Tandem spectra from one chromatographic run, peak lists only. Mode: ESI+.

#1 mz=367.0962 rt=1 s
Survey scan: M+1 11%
92.8608 (36) 147.0455 (85) 193.8389 (36) 208.1007 (81) 214.9511 (49) 227.0592 (94) 238.9253 (85) 239.1249 (35) 240.9760 (100) 249.8792 (53)
291.1697 (95) 327.0799 (96) 329.1366 (36) 341.0352 (36)

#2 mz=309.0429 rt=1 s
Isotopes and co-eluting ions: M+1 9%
72.0426 (100) 94.9595 (34) 105.0749 (82) 118.0684 (75) 121.0659 (52) 121.9851 (64) 130.0323 (32) 136.0576 (52) 136.9199 (84) 137.8747 (36)
173.0552 (41) 203.0428 (62) 268.2655 (98) 271.2076 (30)

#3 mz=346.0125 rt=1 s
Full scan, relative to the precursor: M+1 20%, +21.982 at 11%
96.0412 (35) 135.9483 (53) 142.9087 (21) 154.1268 (87) 164.9581 (53) 213.0526 (100) 230.9690 (26) 249.0748 (55) 278.1025 (60) 286.2577 (24)
332.0537 (37)

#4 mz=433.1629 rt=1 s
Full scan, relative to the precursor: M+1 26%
148.0752 (69) 180.9289 (26) 264.9749 (47) 297.0884 (59) 306.8662 (33) 359.0252 (35) 359.7593 (34) 370.0790 (100) 403.0108 (62) 405.0055 (90)
418.1274 (88) 418.7510 (31)

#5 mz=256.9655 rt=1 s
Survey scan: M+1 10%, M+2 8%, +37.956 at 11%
80.0162 (27) 98.9606 (23) 98.9789 (46) 107.0129 (41) 113.9488 (41) 136.9268 (100) 143.0860 (24) 145.0084 (36) 158.9542 (70) 161.0605 (39)
176.9651 (27) 177.0909 (36) 178.0902 (36) 240.1361 (39)

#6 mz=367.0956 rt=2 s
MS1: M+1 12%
81.0671 (52) 131.0633 (62) 161.1331 (70) 194.9729 (76) 200.2121 (52) 255.2171 (31) 264.0049 (100) 309.1602 (69) 349.1352 (88)

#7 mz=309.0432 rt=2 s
87.9942 (24) 112.9965 (86) 136.9265 (51) 137.0710 (56) 162.1002 (100) 198.0584 (69) 205.0864 (47) 216.0851 (46) 267.0407 (95) 294.1407 (21)
305.2374 (27)

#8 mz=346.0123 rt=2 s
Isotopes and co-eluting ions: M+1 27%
97.0752 (68) 99.0449 (100) 111.9700 (47) 154.1208 (80) 170.1850 (37) 208.8871 (37) 219.9755 (87) 221.9406 (91) 222.0206 (92) 222.1110 (49)
229.9952 (71) 244.0956 (79) 274.9367 (72) 290.0720 (43)

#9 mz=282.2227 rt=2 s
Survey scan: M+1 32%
98.9752 (72) 106.0646 (36) 111.0100 (27) 128.9558 (21) 182.0806 (45) 197.0358 (29) 203.0009 (100) 213.1763 (32) 282.2249 (67)

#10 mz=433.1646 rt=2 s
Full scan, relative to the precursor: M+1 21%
104.9915 (79) 122.0722 (58) 123.1153 (47) 128.9580 (47) 155.0173 (77) 180.1447 (68) 196.9996 (46) 215.1377 (66) 218.9248 (35) 292.8470 (58)
308.9252 (100) 317.0547 (72) 356.0049 (69) 361.0151 (42)

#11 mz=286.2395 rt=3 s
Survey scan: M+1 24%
114.0801 (86) 118.0904 (82) 132.8986 (41) 133.1055 (90) 162.0980 (100) 164.1492 (82) 172.1384 (69) 213.0477 (95) 223.0398 (92)

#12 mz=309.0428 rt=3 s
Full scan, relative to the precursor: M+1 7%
97.0269 (80) 111.0792 (92) 178.0504 (100) 188.2408 (46) 189.1659 (60) 237.0574 (94) 250.1636 (69)

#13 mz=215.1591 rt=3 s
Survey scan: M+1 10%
93.0131 (7) 98.9753 (5) 101.0173 (33) 102.9990 (25) 135.0241 (5) 145.0075 (100)

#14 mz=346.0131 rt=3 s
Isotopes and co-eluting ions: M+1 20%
124.1552 (29) 128.0079 (56) 154.1655 (40) 154.9038 (91) 177.8799 (28) 194.9685 (77) 238.0984 (100) 243.0240 (87) 264.9821 (49) 317.0515 (80)
330.0494 (85)

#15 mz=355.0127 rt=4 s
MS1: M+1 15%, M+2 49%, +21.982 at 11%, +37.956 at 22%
98.9760 (30) 110.9763 (48) 162.0936 (38) 163.0352 (37) 175.0731 (50) 203.1320 (35) 214.9540 (30) 247.0944 (50) 248.0940 (55) 255.8997 (45)
271.0522 (100) 276.9328 (46) 317.0554 (75) 317.9595 (33)

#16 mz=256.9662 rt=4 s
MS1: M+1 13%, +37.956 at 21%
114.0919 (64) 116.0705 (67) 125.0681 (25) 133.1039 (59) 133.9781 (44) 134.1436 (35) 136.9300 (62) 151.0765 (88) 158.9548 (100) 163.0740 (50)
182.9584 (44)

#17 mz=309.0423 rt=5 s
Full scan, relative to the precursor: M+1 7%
132.0568 (47) 155.0496 (81) 156.8927 (100) 212.8949 (43) 221.0353 (53) 223.9878 (39) 246.9873 (37) 246.9961 (47) 267.7814 (50) 268.2631 (69)

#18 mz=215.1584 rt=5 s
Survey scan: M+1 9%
101.0178 (40) 102.9987 (17) 103.9995 (4) 135.0252 (7) 145.0078 (100) 163.0178 (7)

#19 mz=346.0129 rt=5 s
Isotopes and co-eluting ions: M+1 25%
111.0935 (65) 153.1299 (65) 154.0088 (41) 154.0169 (36) 178.0521 (67) 184.0153 (88) 197.1045 (57) 248.0898 (82) 284.0657 (94) 290.9509 (65)
302.0905 (100) 330.2021 (46)

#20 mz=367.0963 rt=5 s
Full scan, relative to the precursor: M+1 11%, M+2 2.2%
75.9864 (37) 95.0854 (61) 105.0685 (100) 132.8333 (38) 140.8202 (43) 189.1306 (69) 206.0555 (34) 224.1900 (35) 278.9421 (73) 292.9574 (93)
330.7144 (31) 334.1421 (52) 349.1537 (70)

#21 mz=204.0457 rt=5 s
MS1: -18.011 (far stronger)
82.9985 (100) 84.9949 (24) 98.9813 (13) 101.0179 (28) 124.0245 (39) 145.0069 (20) 149.0592 (12) 162.0414 (29) 176.0656 (13)

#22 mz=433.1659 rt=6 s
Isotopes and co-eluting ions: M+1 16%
108.9004 (38) 157.1280 (26) 162.9304 (35) 235.2396 (81) 242.0662 (42) 291.0764 (87) 302.9529 (100) 344.2228 (41) 376.9215 (54) 377.1953 (40)
426.1713 (38)

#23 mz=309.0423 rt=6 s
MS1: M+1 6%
141.0699 (92) 171.1674 (41) 180.9091 (33) 185.9905 (78) 199.0637 (68) 210.8271 (60) 241.1568 (84) 248.0067 (100) 250.1091 (81)

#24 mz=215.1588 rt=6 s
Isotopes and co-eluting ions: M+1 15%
93.0136 (7) 101.0182 (51) 102.0212 (7) 102.8851 (4) 102.8927 (4) 102.9987 (35) 121.0078 (5) 145.0076 (100) 146.0127 (11) 203.1421 (6)

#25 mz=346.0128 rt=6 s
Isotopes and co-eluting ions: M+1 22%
106.9975 (52) 112.0985 (40) 120.1076 (61) 136.0659 (100) 165.0895 (58) 175.9857 (38) 191.0867 (53) 199.0181 (81) 216.1002 (57) 264.7327 (23)
274.9918 (57) 275.0939 (24) 284.0215 (44) 305.9878 (49)

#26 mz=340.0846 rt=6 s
72.0421 (31) 86.9795 (13) 87.0070 (28) 136.0884 (29) 190.0943 (28) 200.9628 (33) 214.0480 (27) 214.9590 (80) 223.9886 (25) 256.9623 (100)
260.9869 (82) 283.2563 (22) 289.0772 (14) 326.1889 (25)

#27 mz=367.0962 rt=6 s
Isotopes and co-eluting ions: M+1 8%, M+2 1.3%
71.8857 (30) 81.0691 (46) 137.1045 (29) 181.1614 (73) 204.0505 (66) 218.0181 (59) 247.0333 (49) 264.0810 (100) 353.0718 (21)

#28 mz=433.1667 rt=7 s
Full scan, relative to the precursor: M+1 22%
77.9277 (32) 162.0015 (82) 212.0583 (67) 225.1227 (32) 271.9522 (100) 300.9338 (63) 305.2759 (30) 351.2416 (33) 358.9771 (60) 359.9573 (48)
399.0207 (33) 419.2957 (28)

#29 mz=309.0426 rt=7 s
72.0226 (65) 96.0808 (70) 128.8258 (29) 131.0920 (67) 137.0423 (84) 186.9431 (31) 187.0808 (62) 190.1264 (58) 200.1085 (96) 225.0978 (69)
247.0706 (100) 251.0897 (40)

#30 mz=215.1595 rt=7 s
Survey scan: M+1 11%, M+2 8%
101.0188 (33) 102.9976 (40) 135.0259 (8) 145.0080 (100) 146.0120 (5)

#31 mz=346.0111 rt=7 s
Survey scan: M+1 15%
140.0013 (59) 191.0921 (72) 200.0154 (78) 215.0340 (76) 220.0749 (38) 230.0150 (100) 251.1844 (39) 260.0200 (37)

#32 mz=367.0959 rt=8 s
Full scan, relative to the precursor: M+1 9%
106.0582 (35) 119.9897 (34) 121.9689 (65) 127.1494 (49) 147.0785 (100) 161.9121 (37) 162.0677 (73) 173.1045 (36) 186.0928 (56) 240.0700 (84)
271.2016 (39) 275.1331 (76) 286.0700 (74) 327.0793 (50)

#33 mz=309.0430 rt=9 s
75.9246 (39) 107.0844 (93) 149.8547 (50) 190.0497 (100) 204.9859 (77) 299.3050 (39)

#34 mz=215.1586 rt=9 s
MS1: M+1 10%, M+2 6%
101.0177 (45) 102.9970 (36) 121.0092 (6) 135.0224 (6) 145.0076 (100) 146.0127 (5) 203.1447 (6)

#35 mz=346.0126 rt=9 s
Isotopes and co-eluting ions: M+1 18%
91.9449 (34) 97.0760 (83) 133.1030 (73) 171.0447 (80) 193.0135 (67) 212.1522 (25) 220.0821 (55) 248.8397 (25) 248.9857 (39) 250.2188 (41)
261.0422 (62) 275.1452 (29) 317.0515 (85) 327.2286 (100)

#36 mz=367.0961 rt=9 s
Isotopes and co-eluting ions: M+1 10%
134.0998 (100) 205.0196 (34) 218.9964 (63) 281.0974 (95) 304.2457 (32) 351.0806 (57) 360.2609 (40)

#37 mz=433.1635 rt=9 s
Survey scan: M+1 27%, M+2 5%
117.9980 (30) 207.0690 (98) 218.0832 (100) 286.0756 (25) 291.9766 (45) 300.0605 (71) 308.3334 (34) 349.3905 (31) 375.1073 (84) 378.7380 (26)
424.3016 (48)

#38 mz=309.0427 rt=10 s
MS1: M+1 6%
87.1248 (22) 135.8219 (40) 136.0603 (43) 140.9403 (100) 141.8916 (23) 149.0507 (36) 171.8576 (27) 191.9732 (25) 208.0277 (39) 218.1142 (49)
219.9323 (49) 223.9790 (56) 225.1622 (62) 292.1775 (53)

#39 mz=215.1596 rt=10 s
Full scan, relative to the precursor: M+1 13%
101.0173 (44) 102.9981 (30) 145.0081 (100) 163.0194 (4)

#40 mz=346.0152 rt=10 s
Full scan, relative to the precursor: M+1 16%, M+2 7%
81.0674 (58) 91.0571 (55) 115.0590 (64) 120.0822 (80) 124.9901 (86) 136.0633 (100) 137.0494 (99) 153.0758 (73) 192.0323 (46) 207.1207 (73)
211.0541 (61) 243.0069 (51) 307.9866 (64) 332.1604 (56)

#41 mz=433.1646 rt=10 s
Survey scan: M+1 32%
140.0029 (40) 149.1302 (100) 208.1118 (35) 283.0899 (86) 312.3605 (38) 324.2876 (88) 332.7504 (40) 346.9860 (42) 362.8478 (52) 362.8630 (50)
394.3502 (88) 400.1032 (71) 404.9837 (65) 408.8682 (44)

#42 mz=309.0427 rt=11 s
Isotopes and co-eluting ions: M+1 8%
81.9606 (23) 99.0944 (59) 140.1450 (56) 158.1031 (100) 197.0508 (57) 203.0715 (54) 234.2262 (36)

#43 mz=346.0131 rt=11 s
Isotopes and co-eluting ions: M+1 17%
74.0458 (21) 99.0441 (52) 99.9704 (40) 112.0999 (70) 136.0624 (100) 141.1093 (90) 154.1244 (58) 169.0288 (37) 192.8875 (93) 202.8826 (54)
211.0534 (40) 285.0370 (69) 311.0391 (79) 317.0577 (53)

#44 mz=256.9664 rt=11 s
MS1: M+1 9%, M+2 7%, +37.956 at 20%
113.9578 (68) 136.9391 (37) 137.0431 (38) 145.0095 (100) 147.8359 (25) 159.0435 (69) 176.9653 (98) 177.0174 (40) 229.0989 (51) 250.1828 (26)

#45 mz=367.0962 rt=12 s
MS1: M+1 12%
150.0908 (62) 234.9013 (42) 256.9625 (100) 273.1179 (32)

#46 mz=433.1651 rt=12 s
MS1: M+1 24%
176.8458 (40) 191.1009 (43) 277.9789 (94) 298.0002 (100) 303.0006 (44) 317.0686 (69) 320.9827 (54) 321.2037 (86) 337.2180 (61) 364.9909 (58)
376.8989 (82) 402.0421 (50) 404.9670 (69) 416.2424 (53)

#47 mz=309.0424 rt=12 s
83.8900 (35) 103.0535 (65) 116.0102 (87) 159.1009 (54) 171.1198 (64) 194.1166 (57) 200.1305 (100) 210.9282 (55) 217.1563 (62) 232.0037 (35)
239.0075 (74)

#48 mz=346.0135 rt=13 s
120.9242 (18) 136.0611 (100) 154.1232 (63) 164.0357 (53) 171.9739 (36) 176.2191 (24) 256.9051 (21) 279.9146 (41) 289.0647 (32) 310.1571 (45)
317.0600 (75) 329.0501 (54) 332.1591 (35)

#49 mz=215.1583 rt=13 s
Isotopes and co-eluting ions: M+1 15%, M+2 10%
74.0951 (6) 101.0172 (34) 102.9988 (35) 145.0075 (100) 186.0360 (6)

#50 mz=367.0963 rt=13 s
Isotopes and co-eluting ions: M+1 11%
87.1148 (29) 96.0565 (69) 112.1117 (100) 131.0747 (60) 139.9663 (41) 143.0606 (40) 172.1731 (66) 179.0841 (58) 200.0927 (26) 212.1609 (42)
239.1037 (66) 312.9753 (60) 324.2650 (28) 328.0949 (43)

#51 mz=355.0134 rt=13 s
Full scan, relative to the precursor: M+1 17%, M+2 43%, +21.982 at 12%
98.0829 (51) 98.9770 (45) 135.0937 (61) 160.8970 (52) 208.9936 (63) 228.9695 (72) 242.0937 (63) 271.0485 (100) 274.9529 (39) 281.0453 (31)
284.9520 (50) 297.9971 (52) 312.0005 (70) 317.0557 (65)

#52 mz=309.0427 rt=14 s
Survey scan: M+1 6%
87.9942 (35) 110.9162 (52) 222.0536 (100) 252.7133 (69) 261.7510 (45)

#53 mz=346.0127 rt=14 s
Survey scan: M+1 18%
93.0675 (15) 97.0266 (27) 99.0296 (14) 156.9818 (28) 159.0648 (16) 161.8910 (14) 165.0713 (43) 176.2248 (19) 219.1100 (19) 241.9599 (17)
267.0402 (20) 271.0573 (100) 286.0890 (31) 317.0536 (37)

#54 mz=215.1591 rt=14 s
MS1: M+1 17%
101.0176 (30) 102.9964 (11) 135.0286 (4) 145.0087 (100)

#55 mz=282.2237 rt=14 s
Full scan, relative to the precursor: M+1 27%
97.0264 (12) 98.9741 (34) 134.0972 (94) 144.0889 (16) 170.8096 (19) 173.0585 (24) 179.0333 (30) 200.2101 (14) 226.9662 (33) 266.1151 (16)
282.2263 (100)

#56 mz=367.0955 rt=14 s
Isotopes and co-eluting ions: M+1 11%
70.9023 (31) 107.0873 (88) 122.1398 (33) 156.9902 (28) 157.0765 (95) 161.0715 (51) 188.1798 (32) 231.0589 (100) 249.0412 (56) 264.9506 (89)
278.9107 (29) 284.2953 (58) 286.1563 (57)

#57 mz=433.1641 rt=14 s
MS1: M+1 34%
119.0863 (62) 136.9856 (74) 216.7952 (41) 227.0405 (49) 241.0859 (61) 271.8902 (41) 280.1830 (40) 302.2225 (43) 334.8738 (95) 341.1581 (73)
346.1886 (45) 360.9357 (100) 374.8882 (82) 421.8922 (38)

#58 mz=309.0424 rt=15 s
125.0469 (91) 149.0657 (50) 176.1079 (93) 183.0609 (100) 198.8972 (41) 208.9508 (41) 295.1779 (35)

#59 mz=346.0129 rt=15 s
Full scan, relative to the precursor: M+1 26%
115.9901 (20) 136.0622 (48) 155.1255 (70) 190.7790 (23) 194.9756 (26) 260.1233 (62) 263.8097 (26) 271.0518 (100) 321.2006 (55)

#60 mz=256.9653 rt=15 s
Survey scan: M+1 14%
98.9772 (25) 101.0174 (29) 101.0608 (32) 102.0126 (23) 118.9195 (17) 118.9252 (23) 127.0515 (21) 136.9351 (100) 137.0588 (31) 176.9662 (19)
212.9992 (10) 215.0938 (33) 218.9256 (17) 238.2645 (12)

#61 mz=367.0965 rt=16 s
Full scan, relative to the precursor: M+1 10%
121.0660 (100) 131.9121 (42) 161.0623 (73) 179.0922 (32) 185.8392 (44) 280.1086 (75) 311.1042 (71)

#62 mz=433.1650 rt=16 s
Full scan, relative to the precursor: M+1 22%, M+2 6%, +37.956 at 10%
113.9423 (37) 124.9994 (67) 146.8103 (35) 193.0987 (79) 241.7226 (36) 261.0753 (40) 294.8677 (69) 301.1270 (86) 343.0375 (100) 365.0944 (39)
375.1094 (41) 414.1131 (46) 416.3579 (78) 418.1753 (58)

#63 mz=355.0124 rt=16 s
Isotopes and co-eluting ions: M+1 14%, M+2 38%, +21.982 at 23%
80.1037 (51) 98.9764 (29) 163.0855 (32) 183.0775 (65) 229.0615 (43) 233.9769 (31) 236.0571 (40) 241.1639 (46) 256.1191 (30) 256.9596 (39)
271.0592 (100) 299.9488 (44) 301.0462 (43) 317.0691 (56)

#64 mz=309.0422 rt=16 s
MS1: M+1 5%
95.0838 (100) 153.5758 (48) 164.5925 (69) 181.9854 (40)

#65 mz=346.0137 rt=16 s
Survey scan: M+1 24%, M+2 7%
136.0601 (100) 145.0652 (67) 154.9369 (33) 161.0907 (27) 171.0579 (49) 186.0943 (36) 233.2277 (41) 243.0814 (51) 248.8050 (17) 258.0327 (39)
262.0994 (47) 262.2878 (27) 301.1002 (24) 320.1215 (37)

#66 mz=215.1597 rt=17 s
101.0180 (50) 102.9987 (26) 113.0744 (4) 145.0077 (100) 163.0176 (7)

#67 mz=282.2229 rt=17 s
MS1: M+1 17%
81.0703 (27) 98.9742 (16) 123.1204 (35) 134.0955 (100) 137.0110 (15) 160.9878 (17) 163.0743 (27) 185.9900 (16) 187.0180 (26) 194.2264 (9)
208.1463 (26) 282.2196 (32)

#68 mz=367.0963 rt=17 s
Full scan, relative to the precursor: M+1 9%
88.0736 (38) 91.9468 (68) 138.0568 (100) 138.1397 (46) 154.1228 (55) 178.0579 (56) 186.0763 (76) 197.0581 (60) 197.0997 (45) 205.0539 (49)
206.1192 (85) 228.8164 (51) 249.0369 (41) 290.0837 (60)

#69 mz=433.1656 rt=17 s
155.0686 (72) 294.9804 (82) 310.0572 (72) 318.9333 (76) 345.1589 (25) 351.0947 (29) 359.7412 (38) 376.9138 (66) 377.1903 (68) 383.0586 (54)
400.1398 (54) 401.0400 (100) 406.3656 (85) 414.2430 (69)

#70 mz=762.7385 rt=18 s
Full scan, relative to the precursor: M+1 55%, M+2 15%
188.0940 (6) 520.5108 (100) 521.5133 (38) 522.5188 (17) 534.5291 (5) 534.5421 (5)

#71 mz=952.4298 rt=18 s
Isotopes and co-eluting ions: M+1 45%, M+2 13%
126.0552 (78) 138.0569 (68) 152.0708 (46) 170.0811 (41) 170.0897 (26) 188.0907 (83) 204.0880 (38) 391.1727 (68) 393.1819 (27) 393.2138 (25)
578.2590 (100) 580.2668 (36) 765.3547 (67) 952.4217 (50)

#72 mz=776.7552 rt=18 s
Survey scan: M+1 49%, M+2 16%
184.0811 (7) 520.5072 (10) 521.5133 (7) 534.5287 (100) 535.3183 (4) 535.5327 (32) 536.5253 (13) 536.5466 (11) 758.3191 (6) 776.7464 (5)

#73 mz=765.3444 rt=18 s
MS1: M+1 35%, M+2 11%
111.0424 (23) 126.0550 (59) 128.0688 (14) 156.0667 (27) 170.0793 (23) 188.0934 (35) 204.0875 (35) 314.9948 (14) 375.1754 (44) 520.5074 (18)
521.5239 (100) 609.1957 (18) 674.3404 (20) 720.6108 (23)

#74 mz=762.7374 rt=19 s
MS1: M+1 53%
170.0822 (5) 188.0920 (5) 204.0861 (4) 391.1785 (4) 520.5121 (100) 521.5190 (32) 522.5199 (15) 535.5414 (4)

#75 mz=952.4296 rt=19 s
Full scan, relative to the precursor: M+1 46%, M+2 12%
126.0556 (26) 170.0836 (100) 188.0925 (94) 189.1033 (20) 204.0883 (54) 375.1800 (45) 376.1922 (32) 391.1729 (91) 578.2542 (44) 579.2547 (38)
765.3447 (33) 778.3041 (18) 801.2998 (20) 952.4369 (29)

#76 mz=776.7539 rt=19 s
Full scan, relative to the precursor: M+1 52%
273.0412 (6) 520.5076 (15) 534.5279 (100) 535.5283 (46) 535.5557 (10) 536.5347 (20) 776.7518 (14)

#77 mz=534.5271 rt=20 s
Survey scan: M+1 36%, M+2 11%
123.1161 (2) 186.0842 (4) 196.1206 (3) 201.1331 (2) 269.2696 (3) 292.2613 (3) 308.3085 (2) 309.1068 (3) 404.2075 (3) 424.1132 (3)
516.4457 (3) 518.0793 (3) 520.5152 (3) 534.5263 (100)

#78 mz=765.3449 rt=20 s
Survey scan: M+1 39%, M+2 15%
110.0626 (23) 126.0541 (42) 138.0546 (26) 188.0915 (100) 204.0894 (34) 375.1800 (28) 391.1709 (43) 520.5101 (44) 521.5152 (81) 522.5171 (66)
522.5501 (40) 533.2731 (24) 696.9867 (28) 726.8319 (36)

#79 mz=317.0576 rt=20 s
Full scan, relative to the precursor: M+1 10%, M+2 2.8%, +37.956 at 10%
105.0327 (16) 130.0128 (15) 140.0282 (12) 147.1277 (11) 169.0547 (20) 187.0683 (11) 196.9195 (19) 213.0455 (100) 214.0508 (11) 229.1084 (11)
231.0574 (31) 271.0541 (62) 272.0558 (15) 299.0527 (22)

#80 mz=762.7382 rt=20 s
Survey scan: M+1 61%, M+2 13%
110.0591 (4) 296.1177 (5) 520.5117 (100) 521.5176 (39) 522.5184 (5) 534.5262 (5) 535.5310 (5)

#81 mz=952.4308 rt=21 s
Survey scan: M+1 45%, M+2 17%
110.0675 (25) 116.0699 (17) 126.0522 (23) 152.0701 (35) 170.0813 (35) 188.0948 (100) 204.0855 (32) 375.1798 (55) 391.1747 (47) 467.2052 (17)
508.1951 (19) 578.2594 (23) 661.2833 (17) 952.4446 (21)

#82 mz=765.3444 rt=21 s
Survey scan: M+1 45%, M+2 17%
117.0534 (28) 126.0590 (40) 128.0689 (27) 138.0589 (26) 146.0801 (27) 188.0915 (41) 204.0860 (100) 221.0874 (27) 298.1388 (26) 375.1887 (44)
506.2073 (33) 520.5170 (30) 522.5195 (47) 568.1560 (29)

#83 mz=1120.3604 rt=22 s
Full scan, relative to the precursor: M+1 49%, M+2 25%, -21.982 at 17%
121.0696 (2) 138.0543 (3) 186.0731 (2) 213.1215 (3) 314.1663 (2) 492.1450 (2) 496.4780 (2) 571.9617 (2) 578.2665 (3) 634.2747 (2)
1043.4800 (2) 1078.9799 (2) 1102.3403 (3) 1120.3555 (100)

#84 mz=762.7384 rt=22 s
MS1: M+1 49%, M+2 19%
168.0651 (6) 299.1229 (4) 335.1122 (4) 487.0826 (4) 520.5117 (100) 521.5159 (40) 522.5134 (9) 522.6373 (5) 534.5304 (5) 538.2199 (4)
618.3018 (5) 698.2462 (5) 748.2083 (5) 762.7496 (9)

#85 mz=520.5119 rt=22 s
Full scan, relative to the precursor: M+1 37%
98.0328 (2) 226.0810 (2) 228.1051 (2) 239.1048 (3) 254.2467 (2) 255.2514 (2) 266.2853 (2) 321.3091 (2) 405.1466 (2) 405.2044 (2)
502.4972 (4) 503.5095 (4) 504.1966 (2) 520.5118 (100)

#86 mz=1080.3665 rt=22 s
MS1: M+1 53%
126.0552 (12) 138.0551 (31) 168.0646 (25) 186.0756 (28) 187.0798 (13) 204.0882 (100) 245.0650 (36) 438.1622 (69) 439.1608 (15) 521.2647 (13)
672.2377 (13) 763.7579 (13) 799.2095 (9) 1080.3676 (65)

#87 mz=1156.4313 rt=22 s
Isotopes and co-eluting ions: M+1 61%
138.0530 (10) 204.0882 (12) 318.1144 (7) 375.1723 (7) 438.1604 (19) 456.1716 (10) 457.1822 (9) 572.2022 (7) 1011.4522 (11) 1072.0945 (7)
1139.4301 (12) 1141.3959 (8) 1141.4657 (8) 1156.4296 (100)

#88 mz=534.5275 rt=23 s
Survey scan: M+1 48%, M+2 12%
135.0440 (4) 161.0601 (6) 195.0674 (4) 213.1242 (11) 221.0946 (3) 246.0886 (3) 284.2945 (5) 299.1240 (6) 325.1425 (4) 343.1498 (10)
438.1643 (5) 516.5254 (4) 520.2219 (6) 534.5282 (100)

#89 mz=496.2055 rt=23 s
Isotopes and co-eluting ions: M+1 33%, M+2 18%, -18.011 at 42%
138.0576 (72) 168.1010 (26) 196.0722 (25) 197.1150 (24) 213.1225 (100) 231.1094 (31) 237.1281 (24) 249.1072 (27) 251.1034 (28) 286.1012 (31)
286.1436 (26) 318.1117 (26) 365.1843 (36) 482.2042 (30)

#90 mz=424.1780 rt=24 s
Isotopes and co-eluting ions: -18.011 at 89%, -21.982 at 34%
116.0708 (68) 136.0700 (98) 137.0604 (64) 138.0551 (80) 149.0593 (66) 167.0849 (62) 195.0699 (59) 199.0804 (69) 213.1273 (100) 246.0472 (67)
265.0944 (63) 280.1253 (84) 326.1276 (68) 407.1535 (78)

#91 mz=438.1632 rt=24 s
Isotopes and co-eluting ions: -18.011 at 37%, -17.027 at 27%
84.0802 (22) 116.0726 (16) 132.0775 (27) 138.0551 (100) 150.0906 (16) 165.1037 (17) 187.0854 (17) 193.1029 (18) 211.0726 (18) 213.1256 (58)
223.1110 (16) 248.1238 (16) 267.1387 (15) 279.1174 (18)
